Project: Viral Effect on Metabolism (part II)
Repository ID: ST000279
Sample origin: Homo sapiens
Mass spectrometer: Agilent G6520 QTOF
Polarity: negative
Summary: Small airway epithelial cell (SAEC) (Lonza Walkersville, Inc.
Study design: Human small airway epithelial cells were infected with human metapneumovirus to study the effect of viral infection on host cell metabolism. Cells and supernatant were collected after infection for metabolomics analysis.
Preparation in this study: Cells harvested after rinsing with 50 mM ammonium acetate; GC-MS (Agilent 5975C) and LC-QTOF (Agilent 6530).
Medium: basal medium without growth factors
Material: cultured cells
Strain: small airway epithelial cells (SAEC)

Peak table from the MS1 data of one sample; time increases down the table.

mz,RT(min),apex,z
536.323,3.54,1.3e3,-
386.816,3.54,1.2e3,-
95.014,3.56,1.5e3,-
337.235,3.57,1.9e3,-
901.592,3.59,1.7e3,1
907.531,3.59,1.5e3,1
310.279,3.59,1.4e3,-
218.035,3.59,1.4e3,-
925.519,3.61,1.4e3,1
169.066,3.62,1.8e3,-
312.160,3.62,1.3e3,-
226.061,3.62,1.1e3,-
1026.624,3.64,1.7e3,1
307.263,3.66,3.1e3,1
354.248,3.66,2.7e3,-
358.241,3.66,1.1e3,-
495.334,3.67,2.5e3,-
869.554,3.67,2.4e3,1
299.257,3.67,1.3e3,-
287.104,3.67,1.2e3,-
477.323,3.69,2.3e3,-
305.248,3.71,3.2e3,1
171.101,3.71,1.3e3,-
843.537,3.72,3.2e3,-
114.027,3.72,1.3e3,-
899.560,3.72,1.1e3,-
337.239,3.74,2.1e3,-
881.516,3.74,2.0e3,1
199.079,3.74,1.1e3,-
149.045,3.76,2.7e3,-
508.295,3.76,2.2e3,-
87.009,3.76,1.4e3,-
303.229,3.76,1.4e3,-
855.500,3.77,2.6e3,-
866.573,3.77,2.5e3,-
844.544,3.77,2.0e3,-
1000.608,3.77,1.5e3,1
303.233,3.77,1.4e3,-
107.035,3.79,2.6e3,-
327.160,3.79,1.1e3,-
546.170,3.81,1.4e3,-
461.302,3.81,1.3e3,-
901.554,3.81,1.2e3,-
195.049,3.81,1.2e3,-
974.594,3.82,1.4e3,1
181.064,3.84,2.9e3,-
121.029,3.84,2.2e3,-
817.522,3.84,2.1e3,1
273.103,3.84,1.6e3,-
856.502,3.84,1.3e3,-
271.227,3.86,1.9e3,-
972.579,3.86,1.3e3,-
261.061,3.86,1.1e3,-
435.295,3.87,3.4e3,1
903.561,3.87,1.5e3,-
162.049,3.87,1.2e3,-
184.059,3.89,2.8e3,-
218.034,3.89,1.4e3,-
791.507,3.89,1.3e3,-
829.486,3.91,2.1e3,1
282.034,3.91,1.6e3,-
125.019,3.91,1.5e3,-
946.560,3.91,1.3e3,-
270.150,3.91,1.1e3,-
311.152,3.92,3.0e3,-
467.302,3.92,2.7e3,1
226.056,3.92,1.1e3,-
811.518,3.92,1.1e3,-
298.246,3.94,2.8e3,-
449.293,3.94,2.7e3,1
115.072,3.94,1.9e3,-
781.482,3.94,1.9e3,1
267.232,3.94,1.8e3,-
537.316,3.94,1.3e3,-
397.155,3.94,1.1e3,-
221.018,3.94,1.1e3,-
325.183,3.97,1.9e3,-
239.123,3.97,1.7e3,-
533.287,3.99,3.1e3,-
433.293,3.99,1.4e3,-
327.157,3.99,1.1e3,-
251.201,4.01,1.6e3,-
334.137,4.01,1.3e3,-
337.243,4.02,2.8e3,-
700.526,4.02,1.5e3,-
531.270,4.02,1.4e3,-
531.275,4.06,1.5e3,-
373.171,4.06,1.4e3,-
534.289,4.06,1.1e3,-
195.045,4.07,1.1e3,-
212.068,4.09,2.7e3,-
984.995,4.09,1.6e3,-
882.998,4.09,1.3e3,-
172.040,4.09,1.2e3,-
137.030,4.09,1.2e3,-
347.011,4.09,1.1e3,-
237.090,4.11,1.7e3,-
263.103,4.11,1.1e3,-
347.109,4.12,1.3e3,-
357.176,4.12,1.3e3,-
447.135,4.14,2.3e3,-
271.030,4.14,1.3e3,-
362.108,4.16,1.7e3,-
70.067,4.17,2.3e3,-
388.129,4.17,2.1e3,-
365.264,4.17,1.4e3,-
233.002,4.17,1.2e3,-
257.139,4.19,1.2e3,-
291.102,4.21,2.9e3,-
272.108,4.21,2.8e3,-
312.019,4.21,1.4e3,-
356.149,4.21,1.2e3,-
202.053,4.22,3.4e3,-
367.109,4.22,1.9e3,-
222.037,4.22,1.4e3,-
297.029,4.22,1.4e3,-
235.042,4.22,1.4e3,-
311.217,4.22,1.3e3,-
307.007,4.22,1.2e3,-
331.141,4.22,1.1e3,-
115.070,4.24,1.9e3,-
351.093,4.24,1.9e3,-
331.085,4.24,1.1e3,-
273.105,4.26,1.8e3,-
277.051,4.26,1.2e3,-
145.035,4.26,1.1e3,-
383.120,4.26,1.1e3,-
290.037,4.27,3.3e3,-
205.054,4.27,2.8e3,-
397.155,4.27,1.8e3,-
275.054,4.27,1.6e3,-
327.158,4.27,1.4e3,-
448.263,4.27,1.1e3,-
262.073,4.29,2.2e3,-
410.187,4.29,2.2e3,-
420.136,4.29,2.1e3,-
250.026,4.29,2.0e3,-
311.143,4.29,1.9e3,-
300.261,4.29,1.5e3,-
360.131,4.29,1.1e3,-
317.094,4.29,1.1e3,-
275.105,4.31,2.5e3,-
330.078,4.31,2.5e3,-
174.041,4.31,2.1e3,-
344.158,4.32,3.2e3,-
213.185,4.32,2.2e3,-
88.041,4.32,1.9e3,-
172.037,4.32,1.2e3,-
152.041,4.34,2.7e3,-
394.192,4.34,2.4e3,-
325.026,4.34,2.3e3,-
253.110,4.34,1.9e3,-
373.172,4.34,1.6e3,-
334.090,4.34,1.5e3,-
341.111,4.34,1.2e3,-
220.065,4.36,2.9e3,-
355.151,4.36,2.7e3,-
269.129,4.36,2.1e3,-
150.043,4.36,1.8e3,-
398.123,4.36,1.2e3,-
341.031,4.36,1.1e3,-
271.029,4.37,1.6e3,-
397.161,4.37,1.6e3,-
447.272,4.37,1.5e3,-
258.155,4.37,1.4e3,-
458.187,4.37,1.2e3,-
332.110,4.37,1.1e3,-
345.089,4.39,2.6e3,-
334.142,4.39,1.9e3,-
351.097,4.39,1.8e3,-
172.038,4.39,1.5e3,-
373.108,4.39,1.2e3,-
295.226,4.39,1.1e3,-
130.992,4.39,1.1e3,-
358.154,4.41,1.8e3,-
230.993,4.41,1.4e3,-
255.024,4.41,1.1e3,-
250.022,4.42,2.7e3,-
356.138,4.42,1.1e3,-
237.090,4.44,1.8e3,-
235.044,4.44,1.6e3,-
222.038,4.44,1.4e3,-
307.011,4.44,1.3e3,-
458.195,4.44,1.1e3,-
315.107,4.46,1.9e3,-
276.051,4.46,1.5e3,-
1037.072,4.46,1.2e3,-
280.985,4.47,1.6e3,-
377.084,4.47,1.4e3,-
263.097,4.47,1.2e3,-
359.129,4.49,1.3e3,-
345.090,4.51,2.5e3,-
277.052,4.51,1.3e3,-
132.997,4.52,1.7e3,-
397.149,4.52,1.5e3,-
357.147,4.52,1.3e3,-
197.153,4.52,1.1e3,-
222.034,4.54,1.3e3,-
214.048,4.56,1.7e3,-
271.226,4.59,2.7e3,-
365.109,4.59,1.8e3,-
311.157,4.59,1.7e3,-
365.258,4.59,1.4e3,-
315.253,4.61,2.2e3,-
351.094,4.61,2.1e3,-
181.059,4.61,1.7e3,-
427.319,4.61,1.5e3,-
359.123,4.61,1.3e3,-
397.142,4.61,1.2e3,-
250.023,4.62,1.9e3,-
294.119,4.62,1.4e3,-
132.012,4.62,1.1e3,-
388.815,4.62,1.1e3,-
339.197,4.62,1.1e3,-
165.023,4.64,1.4e3,-
255.027,4.64,1.3e3,-
185.154,4.66,3.0e3,-
221.015,4.66,2.5e3,-
172.142,4.66,1.4e3,-
125.017,4.66,1.2e3,-
263.047,4.67,2.5e3,-
355.110,4.67,1.4e3,-
239.021,4.67,1.4e3,-
607.381,4.69,1.3e3,-
254.133,4.69,1.3e3,-
386.818,4.69,1.1e3,-
237.015,4.69,1.1e3,-
326.127,4.71,1.9e3,-
316.110,4.71,1.7e3,-
311.165,4.71,1.5e3,-
268.153,4.71,1.2e3,-
236.173,4.71,1.1e3,-
448.264,4.72,1.1e3,-
186.976,4.72,1.1e3,-
340.139,4.74,1.5e3,-
317.100,4.74,1.1e3,-
343.155,4.76,2.1e3,-
271.025,4.76,1.5e3,-
286.047,4.76,1.4e3,-
194.939,4.76,1.3e3,-
448.260,4.76,1.2e3,-
480.973,4.76,1.1e3,-
115.065,4.77,2.9e3,-
341.115,4.77,1.2e3,-
257.047,4.77,1.2e3,-
341.032,4.77,1.1e3,-
258.921,4.77,1.1e3,-
271.022,4.79,1.3e3,-
250.029,4.79,1.2e3,-
344.138,4.81,1.9e3,-
894.944,4.82,1.5e3,-
365.261,4.82,1.2e3,-
269.044,4.82,1.2e3,-
180.995,4.84,2.3e3,-
325.026,4.84,2.2e3,-
327.014,4.84,1.2e3,-
414.251,4.84,1.1e3,-
263.043,4.86,2.8e3,-
376.143,4.86,2.5e3,-
1154.721,4.86,1.7e3,-
165.021,4.86,1.4e3,-
125.011,4.86,1.2e3,-
213.964,4.87,2.6e3,-
390.151,4.87,1.4e3,-
269.246,4.87,1.3e3,-
605.997,4.87,1.3e3,-
480.970,4.87,1.3e3,-
347.086,4.87,1.1e3,-
154.051,4.87,1.1e3,-
230.987,4.89,3.4e3,-
330.981,4.89,2.3e3,-
194.986,4.89,1.2e3,-
195.045,4.89,1.2e3,-
354.853,4.89,1.1e3,-
360.116,4.91,2.9e3,-
594.962,4.91,1.7e3,-
374.131,4.91,1.5e3,-
185.027,4.91,1.4e3,-
250.031,4.91,1.1e3,-
432.262,4.92,1.2e3,-
261.126,4.94,1.3e3,-
280.987,4.96,3.1e3,-
205.081,4.96,1.5e3,-
289.074,4.96,1.1e3,-
374.127,4.97,1.7e3,-
344.982,4.97,1.5e3,-
287.098,4.97,1.4e3,-
397.137,4.97,1.3e3,-
263.096,4.97,1.2e3,-
301.073,4.97,1.2e3,-
142.066,4.99,1.7e3,-
316.115,4.99,1.5e3,-
388.813,4.99,1.2e3,-
257.044,5.01,1.3e3,-
318.146,5.01,1.1e3,-
261.055,5.02,3.3e3,-
383.137,5.02,1.7e3,-
416.155,5.02,1.6e3,-
205.085,5.04,1.9e3,-
271.027,5.04,1.7e3,-
255.027,5.04,1.7e3,-
265.047,5.04,1.5e3,-
581.366,5.04,1.3e3,-
174.956,5.04,1.2e3,-
147.045,5.06,2.7e3,-
447.267,5.06,1.1e3,-
330.980,5.07,2.7e3,-
171.102,5.07,1.1e3,-
401.114,5.09,1.9e3,1
433.295,5.09,1.6e3,-
130.081,5.09,1.4e3,-
383.129,5.09,1.3e3,-
352.856,5.09,1.2e3,-
397.140,5.09,1.2e3,-
248.050,5.11,2.2e3,-
380.975,5.11,2.2e3,-
394.974,5.11,1.9e3,-
149.042,5.11,1.7e3,-
433.146,5.12,1.1e3,-
201.033,5.12,1.1e3,-
429.164,5.14,3.4e3,1
136.937,5.14,2.2e3,-
171.009,5.14,1.6e3,-
423.096,5.14,1.3e3,-
145.032,5.14,1.1e3,-
220.065,5.16,1.7e3,-
226.072,5.16,1.5e3,-
339.033,5.17,2.7e3,-
644.958,5.17,1.7e3,-
287.104,5.17,1.4e3,-
183.010,5.17,1.3e3,-
188.036,5.19,1.5e3,-
327.019,5.19,1.3e3,-
594.962,5.22,1.8e3,-
194.987,5.22,1.3e3,-
344.987,5.22,1.2e3,-
339.199,5.22,1.1e3,-
1169.711,5.22,1.1e3,-
289.074,5.24,1.3e3,-
307.018,5.26,1.6e3,-
416.266,5.26,1.2e3,-
347.009,5.27,1.5e3,-
1168.704,5.27,1.4e3,-
530.965,5.27,1.4e3,-
130.089,5.29,1.3e3,-
301.072,5.31,1.2e3,-
244.985,5.31,1.1e3,-
130.993,5.32,2.9e3,-
327.014,5.32,1.6e3,-
287.095,5.32,1.3e3,-
265.043,5.32,1.2e3,-
237.088,5.34,1.1e3,-
325.022,5.37,2.7e3,-
271.021,5.37,1.3e3,-
447.271,5.37,1.2e3,-
432.263,5.37,1.1e3,-
623.322,5.41,1.3e3,-
263.104,5.41,1.2e3,-
275.052,5.41,1.1e3,-
621.304,5.42,3.1e3,1
1167.700,5.42,2.1e3,-
234.049,5.42,1.6e3,-
344.983,5.42,1.6e3,-
289.071,5.42,1.3e3,-
872.634,5.44,1.6e3,1
480.969,5.44,1.4e3,-
397.137,5.44,1.1e3,-
347.011,5.44,1.1e3,-
250.034,5.44,1.1e3,-
447.266,5.46,1.1e3,-
494.968,5.47,1.9e3,-
352.033,5.47,1.4e3,-
984.994,5.47,1.1e3,-
280.984,5.49,3.2e3,-
444.972,5.49,2.3e3,-
265.027,5.51,1.6e3,-
269.044,5.51,1.4e3,-
448.265,5.51,1.1e3,-
868.604,5.52,2.8e3,1
597.304,5.52,2.7e3,-
233.002,5.52,2.3e3,-
307.013,5.52,1.8e3,-
341.028,5.52,1.3e3,-
414.252,5.52,1.2e3,-
866.587,5.54,2.0e3,1
232.923,5.54,1.3e3,-
862.555,5.56,1.6e3,1
188.939,5.56,1.5e3,-
257.044,5.57,1.7e3,-
121.030,5.57,1.6e3,-
864.573,5.57,1.5e3,1
116.999,5.57,1.2e3,-
432.264,5.59,1.1e3,-
311.167,5.61,1.5e3,-
233.002,5.62,2.3e3,-
293.097,5.62,1.4e3,-
327.018,5.62,1.3e3,-
344.987,5.64,1.4e3,-
798.561,5.64,1.3e3,-
817.577,5.66,3.0e3,1
